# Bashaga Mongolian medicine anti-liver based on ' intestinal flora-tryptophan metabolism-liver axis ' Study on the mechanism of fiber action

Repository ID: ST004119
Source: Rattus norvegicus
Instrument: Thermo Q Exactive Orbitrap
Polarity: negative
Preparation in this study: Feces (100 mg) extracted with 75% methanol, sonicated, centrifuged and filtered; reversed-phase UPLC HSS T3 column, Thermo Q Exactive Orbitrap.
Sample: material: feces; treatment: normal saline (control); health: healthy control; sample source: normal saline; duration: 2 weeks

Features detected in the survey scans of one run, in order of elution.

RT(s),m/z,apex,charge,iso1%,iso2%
61,422.8868,1.7e5,-,-,-
61,236.9321,1.7e5,-,-,-
61,299.8845,1.5e5,-,-,-
61,150.9458,1.5e5,-,-,-
61,251.9253,1.3e5,-,-,-
61,118.9650,6.9e4,-,-,-
61,280.9045,6.9e4,-,-,-
63,156.9619,4.5e5,-,-,-
63,276.9139,1.9e5,-,-,-
66,116.9197,2.4e5,-,-,-
66,606.8761,1.2e5,-,-,-
68,362.9409,4.1e5,-,-,-
68,258.9172,3.9e5,-,-,-
68,243.9559,3.4e5,-,-,-
68,492.8950,3.2e5,-,-,-
68,345.8890,1.6e5,-,-,-
68,446.9031,1.5e5,-,-,-
70,190.9277,3.8e5,-,-,-
70,248.9601,3.1e5,-,-,-
70,366.8678,2.6e5,-,-,-
70,382.8419,2.1e5,-,-,-
70,450.8294,1.9e5,-,-,-
70,281.9245,1.0e5,-,-,-
70,216.0128,5.1e4,-,-,-
72,173.1036,3.3e5,-,-,-
72,154.0612,3.3e5,-,-,-
72,162.9390,2.7e5,-,-,-
74,146.9649,3.5e5,-,-,-
74,307.1512,1.1e5,-,-,-
76,221.8420,4.0e5,-,-,-
76,145.0609,3.7e5,-,-,-
76,124.0062,3.7e5,-,-,-
76,289.1407,3.2e5,-,-,-
76,168.0269,2.7e5,-,-,-
76,261.9787,1.4e5,-,-,-
76,390.1520,1.3e5,-,-,-
76,164.9264,9.6e4,-,-,-
78,241.0117,4.4e5,-,-,-
78,270.9108,3.3e5,-,-,-
78,273.0383,2.9e5,-,-,-
78,217.0475,2.7e5,-,-,-
78,317.1466,2.7e5,-,-,-
78,175.0716,2.7e5,-,-,-
78,305.0644,2.3e5,-,-,-
78,272.9078,2.1e5,-,-,-
78,333.0595,2.0e5,-,-,-
78,334.1256,1.8e5,-,-,-
78,272.0075,1.6e5,-,-,-
78,242.0798,1.6e5,-,-,-
78,253.0563,1.4e5,-,-,-
78,202.0827,1.2e5,-,-,-
78,156.8945,1.0e5,-,-,-
78,280.1040,9.3e4,-,-,-
78,232.0936,9.2e4,-,-,-
78,321.0875,8.4e4,-,-,-
78,157.0609,7.8e4,-,-,-
80,135.8937,4.5e5,-,-,-
80,185.0119,4.0e5,-,-,-
80,196.0279,3.7e5,-,-,-
80,270.9589,2.0e5,-,-,-
80,381.1089,2.0e5,-,-,-
80,240.0181,2.0e5,-,-,-
80,313.9498,2.0e5,-,-,-
80,205.0823,1.9e5,-,-,-
80,124.8900,1.7e5,-,-,-
80,236.0344,1.7e5,-,-,-
80,204.0872,1.6e5,-,-,-
80,261.0729,1.6e5,-,-,-
80,245.9707,1.5e5,-,-,-
80,260.1253,1.4e5,-,-,-
80,243.0620,1.4e5,-,-,-
80,306.9991,1.3e5,-,-,-
80,191.0554,1.2e5,-,-,-
80,123.9008,9.4e4,-,-,-
82,122.8929,4.5e5,-,-,-
82,316.0708,4.5e5,-,-,-
82,187.0186,3.8e5,-,-,-
82,209.0662,3.4e5,-,-,-
82,180.0328,3.3e5,-,-,-
82,157.0133,3.2e5,-,-,-
82,178.0713,3.0e5,-,-,-
82,182.0120,2.7e5,-,-,-
82,222.9914,2.6e5,-,-,-
82,210.9914,2.4e5,-,-,-
82,132.8991,2.3e5,-,-,-
82,210.0072,2.3e5,-,-,-
82,221.0774,2.2e5,-,-,-
82,201.9201,2.2e5,-,-,-
82,199.0276,2.0e5,-,-,-
82,160.0606,1.8e5,-,-,-
82,277.9730,1.6e5,-,-,-
82,168.9804,1.5e5,-,-,-
82,231.0983,1.5e5,-,-,-
82,426.1256,9.9e4,-,-,-
82,305.1355,9.3e4,-,-,-
82,292.9608,8.8e4,-,-,-
82,210.0438,8.4e4,-,-,-
82,110.9744,8.1e4,-,-,-
82,276.0294,8.1e4,-,-,-
82,170.8699,5.8e4,-,-,-
82,111.0187,4.0e4,-,-,-
85,114.9329,3.9e5,-,-,-
85,377.0608,3.6e5,-,-,-
85,155.8646,3.4e5,-,-,-
85,237.0611,3.2e5,-,-,-
85,233.0776,2.9e5,-,-,-
85,169.0167,2.5e5,-,-,-
85,281.9234,2.4e5,-,-,-
85,141.8669,2.3e5,-,-,-
85,183.8777,2.1e5,-,-,-
85,355.0885,2.1e5,-,-,-
85,237.0185,2.1e5,-,-,-
85,171.9456,1.9e5,-,-,-
85,118.9257,1.9e5,-,-,-
85,180.9804,1.8e5,-,-,-
85,451.0182,1.8e5,-,-,-
85,224.0231,1.7e5,-,-,-
85,199.0078,1.6e5,-,-,-
85,317.9003,1.3e5,-,-,-
85,285.0288,1.2e5,-,-,-
85,284.0447,1.2e5,-,-,-
85,400.1474,1.2e5,-,-,-
85,323.1462,1.1e5,-,-,-
85,221.0234,9.4e4,-,-,-
87,382.9212,4.6e5,-,-,-
87,721.1999,4.4e5,-,-,-
87,455.1020,3.9e5,-,-,-
87,344.9478,3.7e5,-,-,-
87,300.0396,3.3e5,-,-,-
87,544.0738,3.3e5,-,-,-
87,748.1365,3.2e5,-,-,-
87,346.9447,2.7e5,-,-,-
87,471.0770,2.4e5,-,-,-
87,203.0668,2.4e5,-,-,-
87,134.8639,2.4e5,-,-,-
87,170.0450,2.2e5,-,-,-
87,457.1201,2.2e5,-,-,-
87,427.0179,2.1e5,-,-,-
87,433.1206,2.1e5,-,-,-
87,384.9187,1.9e5,-,-,-
87,115.0388,1.8e5,-,-,-
87,143.8641,1.8e5,-,-,-
87,136.8620,1.6e5,-,-,-
87,309.0831,1.6e5,-,-,-
87,409.0962,1.6e5,-,-,-
87,482.0372,1.6e5,-,-,-
87,167.0011,1.6e5,-,-,-
87,482.0204,1.5e5,-,-,-
87,112.9843,1.5e5,-,-,-
87,212.0230,1.4e5,-,-,-
87,556.0736,1.3e5,-,-,-
87,290.0887,1.2e5,-,-,-
87,335.9285,5.9e4,-,-,-
87,206.9964,4.9e4,-,-,-
87,306.0833,4.4e4,-,-,-
87,231.9673,3.9e4,-,-,-
89,415.1093,3.4e5,-,-,-
89,323.0986,3.2e5,-,-,-
89,267.0722,2.5e5,-,-,-
89,458.0237,2.5e5,-,-,-
89,247.9624,2.4e5,-,-,-
89,339.0933,2.1e5,-,-,-
89,418.1123,2.1e5,-,-,-
89,152.9853,1.9e5,-,-,-
89,125.0232,1.6e5,-,-,-
89,289.0544,1.5e5,-,-,-
89,260.0889,1.5e5,-,-,-
89,142.0499,1.5e5,-,-,-
89,255.0180,1.5e5,-,-,-
89,264.0726,1.4e5,-,-,-
89,152.0013,1.3e5,-,-,-
89,129.0181,1.2e5,-,-,-
89,289.0417,1.1e5,-,-,-
89,501.1465,1.1e5,-,-,-
89,159.0765,1.0e5,-,-,-
89,462.0923,8.8e4,-,-,-
89,238.9864,5.1e4,-,-,-
91,601.1288,3.9e5,1,16,-
91,486.0327,3.9e5,-,-,-
91,307.0720,3.8e5,-,-,-
91,531.1793,3.7e5,-,-,-
91,181.0167,3.7e5,-,-,-
91,252.0183,3.7e5,-,-,-
91,237.0665,3.4e5,-,-,-
91,274.1047,3.4e5,-,-,-
91,207.0504,2.1e5,-,-,-
91,701.1911,2.0e5,1,40,35
91,681.2084,1.8e5,-,-,-
91,706.1257,1.8e5,-,-,-
91,325.0781,1.6e5,-,-,-
91,577.1617,1.5e5,-,-,-
91,234.0617,1.5e5,-,-,-
91,202.0714,1.4e5,-,-,-
91,211.0276,1.2e5,-,-,-
91,265.0566,1.1e5,-,-,-
91,989.3183,1.1e5,-,-,-
91,439.0391,8.4e4,-,-,-
91,262.0568,8.4e4,-,-,-
91,297.0831,7.7e4,-,-,-
91,590.1928,6.2e4,-,-,-
91,619.1029,6.1e4,-,-,-
93,483.0995,4.3e5,-,-,-
93,177.0396,4.3e5,-,-,-
93,827.2672,3.8e5,1,51,-
93,473.1513,3.6e5,-,-,-
93,589.1621,3.4e5,-,-,-
93,335.0918,3.1e5,-,-,-
93,238.1293,3.1e5,-,-,-
93,428.1409,2.9e5,-,-,-
93,182.0563,2.9e5,-,-,-
93,471.1356,2.9e5,-,-,-
93,344.0836,2.7e5,-,-,-
93,481.1675,2.4e5,-,-,-
93,247.0934,2.3e5,-,-,-
93,413.1301,2.3e5,-,-,-
93,189.0622,2.2e5,-,-,-
93,220.0393,2.1e5,-,-,-
93,282.0290,2.0e5,-,-,-
93,173.0923,1.8e5,-,-,-
93,200.0671,1.8e5,-,-,-
93,285.0220,1.7e5,-,-,-
93,647.2041,1.7e5,-,-,-
93,251.0771,1.6e5,-,-,-
93,603.0863,1.6e5,-,-,-
93,783.1492,1.6e5,1,46,-
93,617.1545,1.6e5,-,-,-
93,458.0613,1.5e5,-,-,-
93,299.0984,1.4e5,-,-,-
93,236.0232,1.4e5,-,-,-
93,651.1978,1.3e5,-,-,-
93,301.1045,1.3e5,-,-,-
93,288.1202,1.3e5,-,-,-
93,264.1452,1.2e5,-,-,-
93,693.2325,1.2e5,-,-,-
93,635.2041,1.2e5,-,-,-
93,454.0055,1.1e5,-,-,-
93,244.0937,1.1e5,-,-,-
93,353.1091,1.0e5,-,-,-
93,174.0763,9.3e4,-,-,-
93,138.0662,9.1e4,-,-,-
93,379.1362,9.0e4,-,-,-
93,591.0876,9.0e4,-,-,-
93,382.1359,8.3e4,-,-,-
93,319.1149,8.2e4,-,-,-
93,275.0887,7.8e4,-,-,-
93,160.0242,7.6e4,-,-,-
93,193.0170,7.6e4,-,-,-
93,411.0233,7.6e4,-,-,-
93,174.0399,7.3e4,-,-,-
93,232.0395,6.8e4,-,-,-
93,299.1358,6.7e4,-,-,-
93,117.0181,6.6e4,-,-,-
93,188.0920,5.7e4,-,-,-
93,254.0339,5.3e4,-,-,-
95,728.2102,4.3e5,1,27,-
95,536.1471,3.8e5,1,15,-
95,429.1249,3.4e5,-,-,-
95,646.0685,3.3e5,-,-,-
95,591.1779,2.1e5,-,-,-
95,506.1364,2.1e5,-,-,-
95,602.0780,1.6e5,-,-,-
95,338.1095,1.5e5,-,-,-
95,187.1081,1.3e5,-,-,-
95,557.0805,1.0e5,-,-,-
95,306.1129,8.8e4,-,-,-
95,648.0840,8.3e4,-,-,-
95,603.1779,7.5e4,-,-,-
95,698.2019,6.9e4,-,-,-
95,503.0221,6.6e4,-,-,-
95,262.0933,6.2e4,-,-,-
95,362.9899,6.2e4,-,-,-
95,531.0659,5.9e4,-,-,-
95,593.0573,4.8e4,-,-,-
95,144.0292,4.7e4,-,-,-
95,369.1043,4.2e4,-,-,-
95,303.1310,4.0e4,-,-,-
97,214.8795,4.5e5,-,-,-
97,187.8602,3.0e5,-,-,-
97,189.8573,1.9e5,-,-,-
97,287.9262,1.4e5,-,-,-
97,216.8762,1.1e5,-,-,-
97,186.8968,9.8e4,-,-,-
97,255.8221,8.8e4,-,-,-
97,492.9931,8.2e4,-,-,-
97,235.9180,7.7e4,-,-,-
97,890.2627,7.1e4,-,-,-
97,616.1173,6.9e4,-,-,-
97,170.8833,6.0e4,-,-,-
99,195.9054,3.0e5,-,-,-
99,191.9456,1.7e5,-,-,-
99,168.8861,1.4e5,-,-,-
99,289.9232,9.0e4,-,-,-
99,164.8352,4.3e4,-,-,-
99,245.9033,3.9e4,-,-,-
99,261.9782,3.7e4,-,-,-
99,175.9679,3.1e4,-,-,-
102,209.9486,3.4e5,-,-,-
102,268.9199,1.2e5,-,-,-
102,146.9604,7.2e4,-,-,-
102,213.9162,7.0e4,-,-,-
102,211.9461,5.2e4,-,-,-
102,251.9494,5.1e4,-,-,-
102,270.9157,3.8e4,-,-,-
102,159.8859,3.1e4,-,-,-
104,198.9358,7.2e4,-,-,-
104,192.9582,4.6e4,-,-,-
104,200.8506,2.7e4,-,-,-
106,216.8533,2.5e5,-,-,-
106,125.8720,1.9e5,-,-,-
106,231.9314,1.7e5,-,-,-
106,207.9182,1.5e5,-,-,-
106,179.9355,1.1e5,-,-,-
106,209.8333,7.7e4,-,-,-
106,239.9032,6.9e4,-,-,-
106,179.8411,6.8e4,-,-,-
106,205.8604,6.7e4,-,-,-
106,226.9089,6.4e4,-,-,-
106,244.8967,5.7e4,-,-,-
106,241.8825,5.3e4,-,-,-
106,248.9218,5.0e4,-,-,-
106,118.9316,4.9e4,-,-,-
106,291.9890,4.5e4,-,-,-
106,186.9330,4.4e4,-,-,-
106,187.8730,4.3e4,-,-,-
106,320.8865,4.1e4,-,-,-
106,144.9423,3.7e4,-,-,-
106,181.8382,2.8e4,-,-,-
106,205.9231,2.7e4,-,-,-
106,349.8669,2.7e4,-,-,-
106,263.8768,2.5e4,-,-,-
106,308.8639,2.5e4,-,-,-
106,161.9247,2.5e4,-,-,-
106,268.8127,2.5e4,-,-,-
106,197.9058,2.3e4,-,-,-
106,351.7913,1.8e4,-,-,-
106,188.9412,1.6e4,-,-,-
106,188.9485,1.5e4,-,-,-
108,324.8463,7.6e4,-,-,-
108,208.9359,7.0e4,-,-,-
108,268.5056,6.5e4,-,-,-
108,232.9390,6.4e4,-,-,-
108,205.9150,5.8e4,-,-,-
108,163.9127,5.8e4,-,-,-
108,148.9178,4.5e4,-,-,-
108,196.9258,4.4e4,-,-,-
108,326.8466,4.0e4,-,-,-
108,115.0025,3.8e4,-,-,-
108,249.9291,3.7e4,-,-,-
108,336.8588,3.6e4,-,-,-
108,338.8594,3.1e4,-,-,-
108,189.8700,3.0e4,-,-,-
108,207.8318,2.9e4,-,-,-
108,152.8939,2.7e4,-,-,-
108,144.8720,2.7e4,-,-,-
108,244.8846,2.4e4,-,-,-
108,305.8610,2.3e4,-,-,-
108,185.8922,2.2e4,-,-,-
108,221.9021,1.9e4,-,-,-
108,161.8838,1.9e4,-,-,-
108,116.8934,1.9e4,-,-,-
108,250.8583,1.6e4,-,-,-
110,133.0131,3.6e5,-,-,-
110,224.9085,9.7e4,-,-,-
110,233.8557,4.9e4,-,-,-
110,286.8966,4.7e4,-,-,-
110,229.9156,3.4e4,-,-,-
110,295.8434,3.2e4,-,-,-
110,118.9974,3.2e4,-,-,-
110,200.8805,2.3e4,-,-,-
112,205.8392,2.5e5,-,-,-
112,278.8533,7.8e4,-,-,-
112,246.8640,4.0e4,-,-,-
112,190.0137,3.9e4,-,-,-
112,249.8919,3.6e4,-,-,-
112,421.0082,3.5e4,-,-,-
112,105.9346,3.2e4,-,-,-
112,170.9407,3.0e4,-,-,-
112,188.9325,2.8e4,-,-,-
112,153.0218,2.5e4,-,-,-
112,128.0705,2.5e4,-,-,-
112,243.7905,2.4e4,-,-,-
112,348.8593,2.3e4,-,-,-
112,204.9315,2.2e4,-,-,-
112,145.9407,2.1e4,-,-,-
112,234.8631,1.8e4,-,-,-
112,419.9999,1.7e4,-,-,-
112,314.8179,1.6e4,-,-,-
112,101.9325,1.6e4,-,-,-
114,276.8679,2.6e5,-,-,-
114,321.0829,2.6e5,1,14,-
114,240.9019,1.4e5,-,-,-
114,225.9263,1.4e5,-,-,-
114,303.0723,1.3e5,1,13,-
114,102.9475,1.1e5,-,-,-
114,215.8682,8.9e4,-,-,-
114,206.8604,8.3e4,-,-,-
114,178.9151,3.9e4,-,-,-
114,303.8868,3.4e4,-,-,-
114,220.8728,2.5e4,-,-,-
114,305.8406,2.5e4,-,-,-
